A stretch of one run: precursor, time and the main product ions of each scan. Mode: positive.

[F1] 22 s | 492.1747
84.0814	40
102.0564	47
104.0538	322
130.0506	171
133.0314	556
134.0357	52
135.0275	43
147.0774	94
147.1111	46
148.0618	67
150.0580	999
151.0615	92

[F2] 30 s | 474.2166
65.0634	41
86.0972	315
87.0539	43
97.0318	134
103.0458	46
115.0383	46
124.0230	48
129.1015	53
132.1018	999
133.0584	49
133.1046	200
192.0457	52
238.0811	122
239.0696	46
256.1183	43
346.0902	43

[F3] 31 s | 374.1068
119.0495	133
123.0441	273
136.0759	999
137.0784	71
147.0441	179
165.0548	647
166.0580	64
182.0808	592
183.0836	61

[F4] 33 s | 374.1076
119.0497	135
121.0649	52
123.0445	297
124.0476	51
136.0756	999
137.0790	78
147.0440	160
165.0545	745
166.0578	66
182.0807	684
183.0838	69

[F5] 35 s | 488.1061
119.0509	88
123.0437	313
130.0509	94
130.0874	69
133.1074	74
136.0751	775
137.0773	147
142.0881	62
147.0428	183
147.0735	78
154.0475	85
165.0544	999
166.0579	238
172.0908	63
180.0609	63
182.0818	613
183.0851	171
264.0710	58

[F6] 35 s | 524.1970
119.0490	115
123.0445	144
136.0753	759
137.0767	68
147.0432	114
165.0548	878
166.0578	156
182.0805	999
183.0834	105

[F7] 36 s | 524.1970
119.0485	95
123.0433	171
136.0752	783
137.0780	103
147.0417	138
165.0546	987
166.0582	75
182.0804	999
183.0831	136

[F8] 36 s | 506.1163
85.0803	114
91.0566	126
112.0929	140
116.0749	104
119.0485	228
123.0431	244
129.1057	133
136.0758	842
147.0450	145
152.0751	121
162.0812	128
165.0556	999
175.1255	199
182.0810	712
278.1341	100
314.1266	95
332.1374	169
408.7607	114

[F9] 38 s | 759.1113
121.0656	320
122.0686	50
138.0907	137
622.0271	999
623.0286	159

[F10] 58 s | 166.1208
84.0822	999
85.0842	93
86.0980	250
99.0600	48
110.0595	48
110.0992	65
113.0442	41
121.0277	41
126.0669	239
129.0994	41
138.0903	51
151.0639	132

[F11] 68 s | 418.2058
102.0503	47
107.0541	84
120.0810	999
121.0849	117
149.0621	49
166.0860	525
167.0911	85

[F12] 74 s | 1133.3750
152.0555	759
247.1391	84
262.1195	83
284.0977	999
285.1002	288
306.0768	93
309.0826	71
322.0567	81
323.0767	76
326.2043	96
478.2613	101
537.1417	79
540.0500	81
589.1628	76
616.1398	73
651.0921	78
653.2393	73
805.8420	91

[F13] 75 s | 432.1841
85.1041	43
95.0510	56
103.0526	96
120.0149	61
120.0812	999
121.0846	143
129.0779	43
131.0484	68
136.0343	50
152.0553	236
166.0489	43
166.0867	679
167.0909	145
168.0895	50
176.0131	67
192.0081	43
222.0478	51
229.0287	58

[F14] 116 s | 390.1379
86.0975	43
135.0468	121
139.0398	133
145.0270	131
149.0243	53
163.0384	999
164.0429	120

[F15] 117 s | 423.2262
84.0823	340
86.0975	166
115.0888	162
129.1025	999
130.1086	180
189.1242	177
208.1175	139
217.0842	365
225.1718	306
240.1374	153
245.0772	292
251.1112	216
269.1217	214
311.6702	152
345.2231	230
355.1533	165
414.2213	272
414.7148	156

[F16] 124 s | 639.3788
110.0714	294
130.0477	113
136.0563	103
164.1165	90
266.1258	159
336.2000	188
418.7239	102
464.3025	90
519.7938	100
531.7952	90
532.2881	112
538.8347	90
603.8643	166
604.3541	117
604.8617	117
630.8710	194
631.3708	127
639.3810	999

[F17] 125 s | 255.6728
83.0595	55
84.0829	116
86.0972	98
95.0617	55
110.0718	999
111.0743	82
156.0769	513
157.0789	46
166.0618	64
178.1357	53
251.1479	87

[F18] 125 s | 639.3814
110.0723	184
112.0506	142
129.1006	165
136.0578	165
147.0773	131
171.1520	229
182.0789	193
199.1423	136
266.1233	123
336.1991	145
436.2712	108
531.8005	172
603.8613	112
630.8654	115
631.3618	115
631.8706	133
636.3204	136
639.3801	999

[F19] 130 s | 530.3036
112.0895	182
130.0484	192
154.0935	141
155.0838	168
157.1069	184
169.1140	190
182.0835	157
183.1436	165
197.1032	323
220.1272	337
228.1355	178
237.1337	252
242.0983	211
312.1262	168
360.8765	188
402.3004	180
513.2701	420
530.3056	999

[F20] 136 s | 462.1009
112.0482	259
113.0802	133
129.1021	154
136.0618	833
163.0386	999
164.0440	139
165.0165	233
165.0553	145
167.0345	823
201.1204	139
209.0536	189
228.0303	735
229.0336	143
235.1599	137
250.0874	154
270.0435	326
427.7546	149
437.7237	172

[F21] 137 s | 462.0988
86.1005	283
112.0478	217
130.0471	292
136.0597	208
139.0507	193
157.1047	188
163.0364	999
164.0415	270
165.0563	270
167.0335	675
169.1328	263
197.1270	193
209.0522	360
224.0978	190
228.0294	678
268.1688	197
270.0398	272
371.6958	186

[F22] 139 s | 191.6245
83.0620	71
93.0457	118
95.0610	60
105.0338	261
110.0713	999
111.0736	84
156.0758	122

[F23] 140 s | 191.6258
83.0621	100
93.0458	128
95.0621	153
105.0344	102
110.0715	999
128.0513	46
146.0597	48
156.0777	140

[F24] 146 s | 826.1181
188.0704	413
189.0735	48
205.0967	186
622.0294	999
623.0308	141

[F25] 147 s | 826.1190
188.0706	378
189.0744	52
205.0966	192
622.0285	999
623.0314	133

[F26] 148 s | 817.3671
188.0702	452
189.0739	70
205.0970	999
206.0991	132
409.1873	50

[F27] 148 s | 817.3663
188.0704	489
189.0727	57
205.0971	999
206.0999	117

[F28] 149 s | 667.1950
130.0646	340
136.0602	130
159.0977	112
188.0717	277
259.0155	160
277.0261	345
278.0290	163
315.0138	123
332.0332	178
334.0489	188
418.0826	270
442.0517	115
446.0780	260
447.0799	128
463.1052	999
464.1067	344
465.1014	319
622.0339	113

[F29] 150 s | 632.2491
117.0708	104
144.0740	106
146.0581	269
159.0907	111
188.0708	999
189.0724	107
205.0984	356
206.1003	115
243.0421	168
261.0553	224
262.0579	116
279.0618	158
402.1165	156
428.0963	97
430.1014	97
447.1323	716
448.1289	120
449.1570	104

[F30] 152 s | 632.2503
110.0726	89
118.0689	91
136.0639	87
146.0579	94
159.1178	89
188.0698	999
189.0740	165
205.0970	583
206.0998	145
216.0836	154
243.0414	242
261.0550	327
279.0619	173
430.1052	89
431.1161	122
447.1339	667
448.1295	218
449.1316	107

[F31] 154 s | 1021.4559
188.0257	88
188.0702	524
189.0752	141
205.0948	999
206.0990	404
208.0939	110
279.1129	95
400.1571	98
405.0667	93
407.0529	143
409.1815	118
434.0331	93
436.1483	95
460.1598	93
611.1454	93
615.0703	108
699.3036	95
784.3132	90

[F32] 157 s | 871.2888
188.0759	115
205.0983	160
206.0982	88
243.0585	69
259.0107	75
277.0237	94
277.0740	78
288.0421	145
333.1034	78
334.0549	73
364.0069	97
446.0746	203
461.1115	150
463.1057	999
463.7929	69
464.1080	357
465.1073	237
722.1306	72

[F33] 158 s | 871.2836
119.0672	102
188.0685	361
205.0986	210
206.0941	120
277.0282	113
373.0984	99
402.0867	141
403.0888	102
418.1089	136
446.0756	197
461.1169	129
462.0883	102
463.1041	999
464.1060	449
465.1085	199
466.1059	169
485.0826	99
511.0123	106

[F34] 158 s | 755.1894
97.0308	64
142.0692	71
144.0806	83
146.0588	194
160.0920	71
162.0550	113
183.0696	64
188.0702	999
189.0748	156
205.0975	813
206.1027	144
211.0532	96
212.0973	77
227.0667	137
243.0399	67
463.1082	76
622.0305	140
623.0269	69

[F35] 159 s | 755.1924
97.0295	45
146.0591	71
188.0706	999
189.0736	130
205.0973	384
206.0999	75
227.0645	103

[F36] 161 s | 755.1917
97.0298	49
146.0600	57
188.0705	999
189.0720	150
205.0968	349
227.0643	115

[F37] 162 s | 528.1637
129.0237	59
132.0813	44
139.0048	50
142.0657	47
144.0825	55
146.0586	213
156.0850	54
159.0897	72
188.0701	999
189.0765	104
205.0979	189
261.0514	58
279.0646	43

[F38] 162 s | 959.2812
113.0309	50
118.0639	57
145.0876	52
188.0703	811
189.0729	158
205.0957	999
206.0966	128
227.0694	86
245.0788	65
323.0946	42
325.0346	42
439.0721	119
446.0994	41
551.1046	66
552.0984	41
689.1703	49

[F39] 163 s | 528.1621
144.0793	43
146.0595	244
147.0622	63
159.0920	44
188.0707	999
189.0737	122
205.0978	204
278.0659	43

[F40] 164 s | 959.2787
118.0667	90
137.0263	116
146.0639	67
147.0629	65
188.0696	889
189.0730	137
205.0968	999
206.1000	129
211.0587	62
227.0691	111
245.0777	165
307.0375	64
309.0428	74
439.0684	150
439.1002	82
551.0942	171
554.0887	87
755.1962	75

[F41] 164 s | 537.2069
146.0592	170
159.0929	66
188.0698	999
189.0740	137
190.0769	48
205.0955	186
206.1004	77

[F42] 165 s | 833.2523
146.0615	76
188.0699	861
189.0720	109
205.0971	999
205.1557	55
206.1004	116
207.1006	84
227.0876	67
238.0684	49

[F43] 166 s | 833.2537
91.0521	88
118.0624	50
144.1311	54
146.0560	110
159.0916	50
170.0732	61
188.0708	999
189.0740	188
203.8847	48
205.0986	858
206.0995	202
298.0808	64
329.0834	50
347.0245	57
352.0653	47
356.1361	64
409.1925	55
447.1289	75

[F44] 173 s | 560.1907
110.0717	89
117.0621	74
118.0646	48
139.0704	58
146.0602	195
153.0543	63
156.0850	54
187.7722	58
188.0699	999
189.0743	294
190.0925	53
205.0997	195
264.9987	48
358.6659	48
360.0982	63
399.0123	57
443.8264	49
484.9985	53

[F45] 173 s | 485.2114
132.0998	58
133.0949	84
136.0607	79
145.0827	57
146.0619	156
147.0629	90
159.0947	99
167.0701	64
173.9580	67
188.0724	999
189.0764	77
190.0102	56
205.0957	300
206.0925	86
246.0400	65
247.0766	57
260.0055	54
295.1898	60

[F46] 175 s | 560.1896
118.0636	80
132.0838	71
144.0798	92
146.0590	88
152.0536	61
157.1375	67
170.0581	58
188.0175	58
188.0712	999
188.8472	58
189.0729	161
189.1260	100
203.9699	60
205.0967	202
380.0981	64
383.1200	67
418.7316	61
521.7695	63

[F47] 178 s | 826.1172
146.0559	49
188.0696	532
203.0502	49
205.0965	207
206.1051	71
540.0093	52
622.0277	999
623.0251	133
624.0240	55
644.0150	46

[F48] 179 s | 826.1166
132.0883	42
146.0599	45
159.0930	56
188.0708	374
203.0535	99
205.0959	255
622.0284	999
623.0273	125
644.0063	47

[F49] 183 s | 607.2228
115.0806	68
120.0431	86
125.0748	89
139.0469	78
192.0748	140
193.1075	79
215.0287	59
217.9748	62
290.1317	71
307.1380	999
308.1456	157
318.9725	60
423.4849	79
445.1695	575
446.1768	129
447.1701	72
503.9342	60
607.2202	79

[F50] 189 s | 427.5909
95.0257	155
98.0360	133
110.0721	207
112.0521	999
113.0570	114
137.0286	100
140.0758	95
155.0895	112
156.0825	89
178.0643	108
186.1247	89
209.1220	129
226.0809	89
229.0771	104
233.0424	89
256.1438	99
302.8674	104
425.2505	95

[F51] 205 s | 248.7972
86.0992	63
88.9827	50
89.0364	80
91.0502	62
100.0762	48
113.1054	52
117.0331	285
129.0801	41
133.0223	44
135.0441	367
135.0748	42
136.0731	58
136.0991	57
140.0898	45
145.0284	376
163.0382	999
164.0639	51
234.1137	48

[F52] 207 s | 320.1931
83.0629	102
84.0818	99
110.0718	215
111.0385	90
117.0344	149
119.0453	87
129.1005	97
139.0363	88
145.0269	507
149.0585	201
166.0565	85
175.1033	92
177.0537	999
181.0629	101
220.1037	90
221.1420	85
234.1113	437
237.1347	116

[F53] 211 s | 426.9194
83.0621	160
84.0725	148
94.0435	160
110.0718	999
112.0510	287
129.1019	515
155.0908	348
157.1058	148
163.0411	187
196.1157	236
201.0098	146
220.1108	243
221.1716	177
265.1302	151
268.1852	187
299.8472	151
350.7286	170
410.2307	168

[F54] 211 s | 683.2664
163.0395	348
234.1101	210
251.1388	999
252.1423	174
253.1433	43

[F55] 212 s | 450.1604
97.0295	220
98.0357	117
110.0705	139
112.0508	999
113.0549	318
115.0387	148
129.1020	347
135.0309	231
136.0618	194
139.0378	338
145.0507	119
152.0571	576
163.0380	142
193.0495	133
208.0708	199
255.0779	123
283.0574	867
306.0427	117

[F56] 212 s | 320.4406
85.0802	153
104.0696	129
110.0717	999
112.0504	219
112.0856	179
114.1101	129
127.0861	144
129.1021	257
136.0605	163
155.0879	322
164.1167	191
166.1283	123
175.0948	158
186.1217	153
219.1272	128
234.1230	128
249.0997	156
254.1780	158

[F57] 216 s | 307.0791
97.0294	46
110.0358	58
119.0349	79
135.0301	407
136.0618	888
137.0628	80
152.0565	999
153.0417	83
153.0589	69

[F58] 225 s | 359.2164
84.0815	98
110.0713	999
111.0725	119
112.0861	91
113.0697	95
115.0877	92
129.1016	636
155.0918	217
156.0787	85
157.1085	151
164.1202	127
166.0610	89
181.0587	103
186.1245	85
198.0856	91
220.1088	91
226.0826	83
237.1333	159

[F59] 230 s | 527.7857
101.0702	579
110.0724	736
115.0907	660
200.1347	585
222.1098	496
228.1319	775
244.1273	696
289.1666	696
298.1682	730
320.6794	740
367.1862	424
369.1916	430
376.1945	936
376.6966	496
387.1918	563
389.1995	455
411.7142	999
486.2614	557

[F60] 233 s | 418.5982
84.0469	251
84.0829	228
86.0987	532
101.0727	316
110.0714	554
112.0884	256
129.1017	788
131.1200	330
144.0799	241
171.1493	999
185.1645	427
186.1217	468
196.1044	277
198.0861	264
225.0970	285
225.1719	243
242.1479	281
283.1378	229

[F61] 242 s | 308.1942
84.0821	324
86.0993	168
110.0720	276
111.0899	99
119.0497	104
120.0773	145
127.0887	107
129.0660	252
129.1017	999
141.1013	120
159.1119	194
169.0975	126
186.1251	273
196.1443	531
197.1273	292
197.1651	135
220.1157	97
281.1602	137

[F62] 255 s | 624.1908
393.9686	42
477.9866	51
540.0040	149
558.0145	63
622.0270	999

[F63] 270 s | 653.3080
136.0757	704
137.0796	122
147.0441	98
156.1018	115
175.1185	205
183.1137	255
201.1230	999
202.1285	123
229.1182	216
233.0919	90
244.0919	97
279.0974	201
368.2276	287
369.2259	81
385.2556	259
386.2542	142
556.3212	360
557.3221	184

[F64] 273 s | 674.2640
120.0793	363
129.1031	418
147.0769	243
157.0593	254
215.0717	252
231.0572	199
235.1203	205
242.1820	221
243.0652	999
244.0693	245
260.1947	210
271.0594	522
289.0732	254
300.1533	201
414.1818	203
438.2544	212
441.7542	296
442.2607	276

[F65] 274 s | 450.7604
120.0800	45
129.1027	73
138.0909	51
149.0233	206
159.0759	42
182.1279	77
183.1126	142
187.0710	60
200.1388	46
215.0697	416
216.0727	62
243.0648	999
244.0676	153
271.0596	448
272.0629	66
301.1126	69

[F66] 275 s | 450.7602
107.0499	177
129.1017	49
149.0230	600
150.0269	59
153.0181	651
154.0212	57
167.0339	134
195.0276	165
215.0695	808
216.0739	122
243.0645	999
244.0676	143
271.0593	262
272.0624	73
289.0693	441
290.0742	50

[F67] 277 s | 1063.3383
121.0283	51
147.0429	96
275.0909	69
283.0596	641
284.0629	109
289.0699	64
293.1015	174
301.0696	999
302.0732	168
445.1117	99
575.1523	61
593.1658	51
737.2060	325
738.2092	148
739.2089	46
899.2584	317
900.2607	144
901.2667	46

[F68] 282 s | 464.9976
86.0981	197
110.0716	253
120.0812	827
121.0842	74
136.0756	76
173.1288	123
185.1641	86
205.1173	104
227.1137	68
233.1644	999
234.1671	147
261.1588	243
262.1527	147
346.7119	151
347.2113	70
425.2119	135
446.7346	221
447.2369	113

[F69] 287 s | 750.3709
129.1019	86
169.1346	145
197.1282	244
198.1310	70
265.1544	119
287.1707	122
296.1969	220
298.1744	61
455.2954	88
461.2768	228
465.2812	75
483.2920	117
554.3644	71
582.3611	144
583.3630	147
730.4276	65
747.4405	999
748.4420	740

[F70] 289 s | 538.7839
84.0821	546
102.0574	191
129.1022	999
136.0754	980
169.1330	638
175.1183	280
195.0766	182
197.1268	259
199.1067	324
216.1339	181
227.1013	322
237.1239	449
259.0904	193
265.1188	221
303.2137	169
322.1849	277
328.1490	166
450.2838	240

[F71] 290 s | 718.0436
84.0823	462
129.1022	999
136.0766	346
147.0438	583
169.1321	303
197.1266	259
199.1101	225
226.1542	208
227.1018	247
271.0593	370
287.0550	883
288.0547	276
293.1047	266
325.2207	211
412.2503	257
437.7362	322
527.2843	234
718.0439	788

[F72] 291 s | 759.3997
84.0833	49
120.0801	54
129.1021	223
147.0754	162
183.1472	48
244.1268	66
246.1432	90
271.0589	51
276.1664	49
287.0533	999
288.0549	186
326.1688	79
341.1452	66
358.1699	80
636.8305	66
683.3357	57
686.8605	57
759.3964	362

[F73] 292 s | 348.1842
112.1118	51
123.0441	999
124.0465	64
129.1375	47
165.0531	140
222.1113	675
223.1152	107
293.1841	218

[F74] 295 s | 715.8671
86.0964	213
144.0738	111
157.1307	999
158.1338	129
172.0688	497
183.1452	150
185.1248	441
215.1085	121
226.0773	134
243.1050	434
299.1658	187
300.1622	122
313.1439	187
314.1389	247
356.1855	221
530.2928	110
623.8057	140
677.3574	235

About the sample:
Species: Solanum tuberosum
Instrument: maXis Impact
Preparation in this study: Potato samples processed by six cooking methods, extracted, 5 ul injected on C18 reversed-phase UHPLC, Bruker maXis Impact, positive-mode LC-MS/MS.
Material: potato tuber
Method: C18 reversed-phase, positive polarity, maXis Impact
Treatment: Microwaved
Flesh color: Red
Strain: All Red
Project: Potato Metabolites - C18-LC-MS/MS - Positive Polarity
